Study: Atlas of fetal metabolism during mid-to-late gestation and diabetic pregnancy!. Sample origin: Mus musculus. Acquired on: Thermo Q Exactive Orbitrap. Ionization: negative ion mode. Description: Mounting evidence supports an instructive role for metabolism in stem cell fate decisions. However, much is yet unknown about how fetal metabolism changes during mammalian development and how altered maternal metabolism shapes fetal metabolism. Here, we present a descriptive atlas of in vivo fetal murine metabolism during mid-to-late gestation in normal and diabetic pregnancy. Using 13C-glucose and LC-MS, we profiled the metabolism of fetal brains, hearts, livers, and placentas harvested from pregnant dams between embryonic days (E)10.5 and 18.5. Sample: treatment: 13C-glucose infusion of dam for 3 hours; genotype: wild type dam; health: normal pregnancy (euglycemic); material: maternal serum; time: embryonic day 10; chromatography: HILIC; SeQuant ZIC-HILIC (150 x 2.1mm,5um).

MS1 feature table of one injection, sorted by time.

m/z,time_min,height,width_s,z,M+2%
431.014,10.62,3.5e4,16,-,-
449.025,10.62,2.3e4,16,-,-
502.169,10.62,2.0e4,39,-,-
131.070,10.62,2.0e4,368,-,-
71.012,10.62,1.8e4,375,-,-
190.988,10.67,4.2e5,16,-,-
87.007,10.67,3.2e5,16,-,-
191.044,10.67,2.7e5,16,-,-
372.969,10.67,2.6e5,25,1,18
191.025,10.67,2.3e5,29,1,-
113.014,10.67,1.7e5,16,-,-
191.991,10.67,1.1e5,12,-,-
483.108,10.67,8.5e4,19,1,-
101.023,10.67,7.0e4,401,-,-
371.973,10.67,6.8e4,25,-,-
192.048,10.67,6.8e4,16,-,-
450.946,10.67,5.1e4,25,1,-
184.932,10.67,3.9e4,93,-,-
390.062,10.67,2.7e4,16,-,-
362.917,10.67,2.6e4,19,-,-
156.065,10.67,1.8e4,352,-,-
110.023,10.67,1.6e4,372,-,-
127.075,10.67,1.6e4,368,-,-
137.034,10.67,1.4e4,339,-,-
370.943,10.67,1.1e4,29,-,-
264.159,10.67,1.0e4,75,-,-
190.947,10.72,4.6e5,16,-,-
294.992,10.72,4.0e5,25,1,18
191.087,10.72,2.4e5,32,-,-
190.999,10.72,1.4e5,19,1,49
191.030,10.72,1.3e5,19,-,-
190.982,10.72,1.3e5,22,-,-
191.952,10.72,1.3e5,16,-,-
182.898,10.72,9.4e4,32,-,-
507.155,10.72,8.9e4,22,1,-
191.033,10.72,7.1e4,26,-,-
192.954,10.72,7.0e4,16,-,-
191.040,10.72,6.0e4,22,-,-
88.010,10.72,5.9e4,16,-,-
215.007,10.72,5.8e4,36,-,-
249.144,10.72,5.0e4,12,-,-
330.951,10.72,3.7e4,22,-,-
619.989,10.72,3.7e4,26,-,-
527.072,10.72,3.5e4,26,-,-
545.103,10.72,3.4e4,22,-,-
250.985,10.72,3.2e4,26,-,-
154.086,10.72,2.9e4,378,-,-
128.070,10.72,2.8e4,22,-,-
194.000,10.72,2.7e4,22,-,-
374.957,10.72,2.5e4,26,-,-
95.004,10.72,2.5e4,25,-,-
193.956,10.72,2.5e4,19,-,-
192.988,10.72,2.2e4,16,-,-
89.014,10.72,2.2e4,16,-,-
130.997,10.72,2.2e4,13,-,-
110.976,10.72,1.7e4,13,-,-
582.032,10.72,1.7e4,26,-,-
384.899,10.72,1.7e4,19,-,-
405.027,10.77,5.3e5,16,-,-
267.961,10.77,4.6e5,29,-,-
112.010,10.77,4.5e5,22,-,-
505.091,10.77,1.3e5,22,1,19
293.996,10.77,1.1e5,25,-,-
338.987,10.77,1.0e5,22,1,16
217.014,10.77,9.8e4,22,1,-
408.036,10.77,9.6e4,19,-,-
427.007,10.77,7.6e4,26,-,-
166.974,10.77,7.5e4,26,-,-
114.017,10.77,7.2e4,22,-,-
557.039,10.77,7.0e4,19,-,-
147.028,10.77,6.5e4,29,-,-
579.022,10.77,5.9e4,19,-,-
503.003,10.77,5.3e4,16,1,-
324.917,10.77,5.1e4,36,-,-
406.990,10.77,4.8e4,13,-,-
80.964,10.77,4.8e4,395,-,-
603.067,10.77,4.4e4,22,-,-
619.034,10.77,4.1e4,16,-,-
524.985,10.77,4.1e4,19,-,-
428.011,10.77,3.9e4,19,-,-
402.105,10.77,3.8e4,22,-,-
408.954,10.77,3.2e4,26,-,-
154.964,10.77,3.2e4,19,-,-
422.004,10.77,3.1e4,16,-,-
604.068,10.77,3.1e4,19,-,-
312.941,10.77,3.1e4,22,-,-
184.894,10.77,2.8e4,36,-,-
154.997,10.77,2.5e4,13,-,-
216.019,10.77,2.5e4,16,-,-
288.995,10.77,2.4e4,19,-,-
259.056,10.77,2.3e4,13,-,-
213.077,10.77,2.2e4,375,-,-
425.001,10.77,2.2e4,13,-,-
187.994,10.77,2.1e4,26,-,-
345.008,10.77,1.7e4,29,-,-
365.937,10.77,1.7e4,26,-,-
622.045,10.77,1.5e4,13,-,-
122.031,10.77,1.4e4,339,-,-
141.090,10.77,1.3e4,207,-,-
529.124,10.77,1.3e4,16,-,-
115.021,10.77,1.3e4,13,-,-
102.026,10.77,1.2e4,339,-,-
118.903,10.77,1.1e4,323,-,-
253.216,10.77,1.1e4,65,-,-
213.000,10.83,4.4e5,29,-,-
191.089,10.83,4.3e5,16,1,15
406.030,10.83,2.8e5,16,-,-
190.950,10.83,2.6e5,25,-,-
407.033,10.83,2.1e5,16,-,-
175.023,10.83,1.6e5,19,-,-
478.958,10.83,1.2e5,19,1,-
214.003,10.83,1.2e5,32,-,-
192.093,10.83,1.1e5,26,-,-
190.980,10.83,9.7e4,16,-,-
362.927,10.83,8.2e4,23,-,-
184.984,10.83,8.2e4,36,-,-
456.977,10.83,6.0e4,16,-,-
421.001,10.83,5.4e4,16,-,-
409.040,10.83,4.9e4,16,-,-
521.053,10.83,4.5e4,26,1,-
169.010,10.83,4.2e4,26,-,-
480.965,10.83,3.8e4,13,-,-
481.968,10.83,3.8e4,19,-,-
620.037,10.83,3.6e4,16,1,-
530.908,10.83,3.2e4,19,-,-
182.980,10.83,2.8e4,30,-,-
216.010,10.83,2.7e4,26,-,-
429.014,10.83,2.5e4,16,-,-
500.940,10.83,2.5e4,19,-,-
205.158,10.83,2.3e4,114,-,-
525.988,10.83,2.3e4,16,-,-
560.050,10.83,2.0e4,26,-,-
404.883,10.83,2.0e4,26,-,-
169.086,10.83,1.9e4,105,-,-
232.987,10.83,1.8e4,22,-,-
448.987,10.83,1.8e4,112,-,-
349.087,10.83,1.8e4,23,-,-
230.985,10.83,1.7e4,372,-,-
371.056,10.83,1.6e4,19,-,-
430.018,10.83,1.5e4,13,-,-
264.999,10.83,1.4e4,13,-,-
143.011,10.83,1.3e4,336,-,-
310.977,10.88,1.5e5,36,1,14
183.029,10.88,1.3e5,16,-,-
234.982,10.88,1.2e5,43,1,10
189.123,10.88,1.2e5,17,-,-
182.991,10.88,1.0e5,26,-,-
182.954,10.88,9.1e4,128,-,-
332.959,10.88,5.4e4,43,1,-
228.974,10.88,5.0e4,29,-,-
191.949,10.88,4.7e4,13,-,-
185.026,10.88,3.9e4,74,-,-
184.952,10.88,2.9e4,58,-,-
250.956,10.88,2.9e4,36,-,-
424.088,10.88,2.4e4,40,-,-
505.009,10.88,1.7e4,16,-,-
384.909,10.93,4.8e4,44,-,-
274.975,10.93,2.5e4,54,-,-
211.105,10.93,2.5e4,17,-,-
184.891,10.93,2.3e4,42,-,-
205.033,10.93,1.7e4,13,-,-
290.948,10.93,1.5e4,42,-,-
354.941,10.93,1.4e4,35,-,-
387.919,10.93,1.3e4,44,-,-
406.108,10.93,1.1e4,14,-,-
286.933,10.99,1.5e5,55,1,8
289.943,10.99,3.6e4,55,-,-
176.934,10.99,3.5e4,128,-,-
184.930,10.99,3.1e4,14,-,-
433.022,10.99,2.4e4,42,-,-
461.118,10.99,1.9e4,14,-,-
302.906,10.99,1.4e4,62,-,-
187.096,10.99,1.3e4,321,-,-
127.038,10.99,1.0e4,56,-,-
131.081,11.05,1.9e5,20,-,-
251.040,11.05,6.2e4,20,-,-
335.046,11.05,6.0e4,83,-,-
94.991,11.05,4.7e4,53,-,-
525.940,11.05,2.3e4,64,-,-
406.890,11.05,1.9e4,46,-,-
236.172,11.05,1.2e4,317,-,-
191.049,11.11,5.6e4,18,-,-
314.904,11.11,1.3e4,66,-,-
182.934,11.16,9.5e4,39,-,-
308.915,11.22,3.0e4,65,-,-
187.119,11.22,2.7e4,18,-,-
341.098,11.22,1.7e4,14,-,-
125.023,11.22,1.1e4,313,-,-
521.981,11.28,1.9e5,18,1,-
182.956,11.28,8.4e4,111,-,-
182.896,11.28,8.3e4,48,-,-
194.945,11.28,7.2e4,87,-,-
467.956,11.28,3.0e4,85,-,-
402.158,11.28,2.0e4,35,-,-
137.026,11.28,1.2e4,310,-,-
386.032,11.34,1.8e5,18,1,-
543.962,11.34,3.6e4,18,-,-
254.912,11.34,2.5e4,77,-,-
265.077,11.34,2.3e4,14,-,-
408.014,11.34,2.2e4,18,-,-
192.512,11.34,1.6e4,14,-,-
336.886,11.34,1.1e4,60,-,-
174.945,11.40,1.3e5,90,-,-
159.112,11.40,1.2e5,21,-,-
308.056,11.40,7.0e4,94,-,-
279.071,11.40,6.4e4,21,-,-
199.105,11.40,3.7e4,21,-,-
159.892,11.40,2.6e4,25,-,-
243.095,11.40,2.3e4,18,-,-
301.053,11.40,2.3e4,14,-,-
161.892,11.40,1.4e4,21,-,-
134.924,11.40,1.3e4,56,-,-
316.043,11.40,1.3e4,56,-,-
240.869,11.46,7.7e4,21,-,-
238.869,11.46,5.3e4,21,-,-
237.870,11.46,5.1e4,21,-,-
234.871,11.46,4.0e4,21,-,-
162.892,11.46,4.0e4,25,-,-
182.995,11.46,3.0e4,28,-,-
236.869,11.46,2.8e4,21,-,-
239.870,11.46,2.7e4,21,-,-
242.872,11.46,2.7e4,21,-,-
160.891,11.46,2.7e4,25,-,-
156.893,11.46,2.0e4,25,-,-
360.969,11.46,1.6e4,14,-,-
164.894,11.46,1.5e4,25,-,-
158.892,11.46,1.3e4,21,-,-
351.010,11.52,5.4e4,63,-,-
182.929,11.52,4.0e4,39,-,-
252.923,11.52,3.6e4,77,-,-
134.971,11.52,3.1e4,50,-,-
182.946,11.52,3.0e4,72,-,-
182.979,11.52,2.4e4,25,-,-
274.905,11.52,1.3e4,39,-,-
224.914,11.58,8.2e4,43,-,-
236.920,11.58,2.6e4,43,-,-
248.022,11.58,2.3e4,22,-,-
237.024,11.58,1.9e4,14,-,-
214.938,11.58,1.9e4,42,-,-
182.942,11.58,1.9e4,39,-,-
258.902,11.58,1.6e4,39,-,-
220.898,11.58,1.5e4,49,-,-
280.881,11.58,1.1e4,36,-,-
158.942,11.63,1.2e5,56,-,-
394.076,11.63,6.1e4,25,1,-
196.927,11.63,4.6e4,56,-,-
286.012,11.63,3.7e4,53,-,-
180.951,11.63,3.1e4,60,-,-
174.916,11.63,2.7e4,50,-,-
260.891,11.63,2.6e4,46,-,-
238.909,11.63,2.4e4,50,-,-
118.940,11.63,1.7e4,80,-,-
391.003,11.63,1.4e4,42,-,-
358.878,11.63,1.4e4,21,-,-
234.931,11.63,1.3e4,39,-,-
118.950,11.70,1.0e5,67,-,-
182.897,11.70,8.2e4,35,-,-
136.960,11.70,6.4e4,60,-,-
228.930,11.70,6.2e4,42,-,-
204.912,11.70,6.2e4,46,-,-
264.907,11.70,3.5e4,29,-,-
290.028,11.70,2.5e4,46,-,-
240.889,11.70,2.4e4,43,-,-
350.086,11.70,2.3e4,25,-,-
244.905,11.70,2.2e4,32,-,-
314.885,11.70,2.2e4,39,-,-
272.018,11.70,2.2e4,42,-,-
202.050,11.70,2.1e4,25,-,-
312.010,11.70,2.1e4,43,-,-
254.918,11.70,2.1e4,42,-,-
300.901,11.70,1.9e4,39,-,-
307.994,11.70,1.8e4,50,-,-
198.916,11.70,1.7e4,84,-,-
378.878,11.70,1.6e4,25,-,-
162.959,11.70,1.4e4,21,-,-
171.959,11.70,1.2e4,35,-,-
310.876,11.70,1.1e4,18,-,-
188.938,11.75,1.3e5,49,-,-
184.966,11.75,9.0e4,67,-,-
206.948,11.75,5.1e4,46,-,-
328.923,11.75,3.9e4,46,-,-
320.894,11.75,3.9e4,28,-,-
294.903,11.75,2.0e4,46,-,-
360.868,11.75,1.8e4,29,-,-
178.902,11.75,1.6e4,83,-,-
260.928,11.75,1.6e4,32,-,-
360.886,11.75,1.6e4,25,-,-
167.943,11.75,1.2e4,46,-,-
392.861,11.75,1.1e4,21,-,-
332.895,11.75,1.1e4,18,-,-
272.921,11.75,1.0e4,14,-,-
246.990,11.81,3.1e4,25,-,-
400.859,11.81,1.5e4,29,-,-
323.144,11.81,1.3e4,14,-,-
235.952,11.87,1.4e4,28,-,-
138.909,11.87,1.2e4,38,-,-
287.038,11.93,7.8e4,34,-,-
357.026,11.93,2.8e4,41,-,-
153.065,11.93,2.8e4,31,-,-
327.030,11.93,2.2e4,34,-,-
365.015,11.93,1.3e4,27,-,-
305.061,11.99,1.1e5,42,1,-
251.962,11.99,6.4e4,45,-,-
385.014,11.99,4.9e4,27,-,-
145.090,11.99,4.4e4,17,-,-
596.050,11.99,2.5e4,31,-,-
190.035,11.99,1.7e4,90,-,-
327.043,11.99,1.5e4,28,-,-
112.039,11.99,1.5e4,365,-,-
374.133,11.99,1.5e4,24,-,-
459.140,11.99,1.4e4,24,-,-
185.117,11.99,1.2e4,80,-,-
273.882,11.99,1.2e4,41,-,-
230.075,11.99,1.1e4,14,-,-
194.904,12.04,4.9e5,41,-,-
243.074,12.04,1.2e5,20,-,-
145.049,12.04,9.9e4,17,-,-
145.116,12.04,9.5e4,17,-,-
291.054,12.04,7.9e4,31,-,-
117.927,12.04,7.8e4,45,-,-
195.904,12.04,7.2e4,41,-,-
216.927,12.04,7.1e4,87,-,-
334.140,12.04,5.9e4,24,-,-
239.139,12.04,5.8e4,385,1,-
475.133,12.04,5.6e4,24,-,-
427.006,12.04,5.3e4,31,-,-
397.166,12.04,5.2e4,20,-,-
267.035,12.04,3.9e4,27,-,-
343.033,12.04,3.8e4,27,-,-
574.068,12.04,3.7e4,27,-,-
356.896,12.04,3.2e4,80,-,-
476.143,12.04,3.0e4,24,-,-
497.116,12.04,2.8e4,27,1,-
397.039,12.04,2.8e4,20,-,-
449.117,12.04,2.7e4,20,-,-
455.125,12.04,2.7e4,27,-,-
192.910,12.04,2.6e4,41,-,-
238.107,12.04,2.6e4,344,-,-
524.983,12.04,2.4e4,27,-,-
196.893,12.04,2.4e4,38,-,-
425.024,12.04,2.2e4,20,-,-
184.060,12.04,2.1e4,284,-,-
191.009,12.04,2.1e4,99,-,-
521.263,12.04,2.0e4,13,-,-
504.984,12.04,1.7e4,20,-,-
188.092,12.04,1.6e4,212,-,-
120.011,12.04,1.5e4,71,-,-
276.894,12.04,1.5e4,84,-,-
553.101,12.04,1.4e4,14,-,-
226.107,12.04,1.3e4,127,-,-
455.019,12.04,1.3e4,17,-,-
265.056,12.10,5.3e5,24,1,-
237.123,12.10,3.8e5,356,1,-
169.097,12.10,2.8e5,27,1,-
229.079,12.10,2.3e5,24,1,-
433.143,12.10,1.4e5,20,1,-
251.061,12.10,1.3e5,27,1,-
241.085,12.10,1.3e5,20,-,-
291.203,12.10,1.3e5,17,1,-
353.177,12.10,1.2e5,20,1,-
146.094,12.10,7.9e4,20,-,-
419.148,12.10,6.9e4,20,-,-
356.185,12.10,5.3e4,20,-,-
115.919,12.10,5.2e4,24,-,-
281.030,12.10,4.9e4,24,-,-
481.271,12.10,4.6e4,17,-,-
154.060,12.10,4.4e4,27,-,-
278.919,12.10,4.4e4,62,-,-
351.181,12.10,4.4e4,20,-,-
245.022,12.10,4.0e4,20,-,-
223.087,12.10,4.0e4,27,-,-
245.053,12.10,3.9e4,20,-,-
423.035,12.10,3.7e4,20,-,-
329.158,12.10,3.7e4,17,-,-
114.932,12.10,3.4e4,45,-,-
293.175,12.10,3.2e4,368,-,-
199.068,12.10,3.0e4,20,-,-
201.063,12.10,2.7e4,20,-,-
165.063,12.10,2.6e4,20,-,-
445.017,12.10,2.5e4,27,-,-
413.139,12.10,2.3e4,17,-,-
595.093,12.10,2.1e4,20,-,-
435.122,12.10,2.1e4,20,-,-
601.229,12.10,2.0e4,17,-,-
351.019,12.10,2.0e4,27,-,-
140.070,12.10,2.0e4,333,-,-
338.885,12.10,1.9e4,83,-,-
457.018,12.10,1.9e4,20,-,-
479.276,12.10,1.9e4,13,-,-
381.201,12.10,1.8e4,142,-,-
196.902,12.10,1.8e4,41,-,-
118.925,12.10,1.8e4,48,-,-
591.122,12.10,1.7e4,13,-,-
417.153,12.10,1.7e4,17,-,-
367.040,12.10,1.7e4,24,-,-
615.093,12.10,1.6e4,20,-,-
369.151,12.10,1.6e4,13,-,-
181.057,12.10,1.6e4,13,-,-
100.932,12.10,1.5e4,13,-,-
587.234,12.10,1.4e4,13,-,-
